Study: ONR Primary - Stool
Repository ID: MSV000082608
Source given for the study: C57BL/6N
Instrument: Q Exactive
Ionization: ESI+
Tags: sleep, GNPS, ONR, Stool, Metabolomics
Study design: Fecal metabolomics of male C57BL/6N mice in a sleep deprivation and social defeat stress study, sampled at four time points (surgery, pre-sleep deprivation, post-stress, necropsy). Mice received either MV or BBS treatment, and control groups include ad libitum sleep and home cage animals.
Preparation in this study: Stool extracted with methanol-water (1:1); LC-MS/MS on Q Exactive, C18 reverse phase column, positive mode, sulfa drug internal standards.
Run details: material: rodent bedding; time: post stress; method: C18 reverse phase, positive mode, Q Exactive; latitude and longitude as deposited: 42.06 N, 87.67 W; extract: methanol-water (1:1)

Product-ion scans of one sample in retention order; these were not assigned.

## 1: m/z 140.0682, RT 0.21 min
74.097 13
80.945 4
82.014 19
100.024 100
116.966 16
116.972 9
118.035 34
140.068 18

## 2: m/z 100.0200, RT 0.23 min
58.954 63
58.998 100
59.955 4
59.999 6
77.009 87
78.009 6
82.014 87
83.014 5
95.019 19

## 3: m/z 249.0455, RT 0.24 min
94.930 52
101.008 6
119.019 14
129.003 58
130.004 4
131.019 10
143.019 45
147.014 100
148.015 6
153.003 4
155.019 39
159.014 27
161.030 28
171.014 12
173.029 37
177.024 17
183.014 5
185.030 6
189.024 60
190.026 5
201.024 4
203.040 4
206.886 9
207.035 7
219.035 4
221.051 8
231.036 5
249.045 46

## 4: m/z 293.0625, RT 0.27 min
70.065 5
94.930 8
118.086 11
122.924 7
124.922 3
143.019 5
150.920 6
161.029 4
161.995 100
173.029 3
175.119 6
218.886 3
250.921 4
293.062 36

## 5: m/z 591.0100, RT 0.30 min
94.930 13
206.886 13
248.896 100

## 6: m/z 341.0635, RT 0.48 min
70.065 52
72.081 52
80.877 44
84.081 64
109.028 55
119.096 47
128.070 61
142.049 46
205.047 100
209.103 44

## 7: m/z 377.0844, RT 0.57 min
68.887 2
79.094 2
88.039 2
103.093 2
140.097 2
201.123 3
216.123 9
223.096 2
246.058 3
249.169 2
291.074 5
293.149 11
309.085 13
333.093 3
341.170 9
346.048 2
377.085 100

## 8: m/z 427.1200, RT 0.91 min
136.062 18
145.029 8
177.055 100
213.142 5
427.118 62

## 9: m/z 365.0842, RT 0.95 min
185.042 45
203.052 100
365.087 99

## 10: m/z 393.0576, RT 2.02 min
147.044 35
163.039 10
169.026 8
229.032 9
247.042 100

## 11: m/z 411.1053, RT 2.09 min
145.028 23
146.081 25
158.874 5
163.038 5
177.055 100
178.058 19
188.159 5
222.082 4
234.113 40
234.181 20
235.115 7
244.777 6
248.127 5
255.019 6
274.956 5
302.897 5

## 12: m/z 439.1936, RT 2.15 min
53.893 2
79.057 2
80.022 2
113.070 3
163.039 8
185.012 2
187.027 3
201.036 3
213.006 3
214.059 2
237.005 3
255.017 20
273.028 12
292.033 2
411.059 4
439.193 100
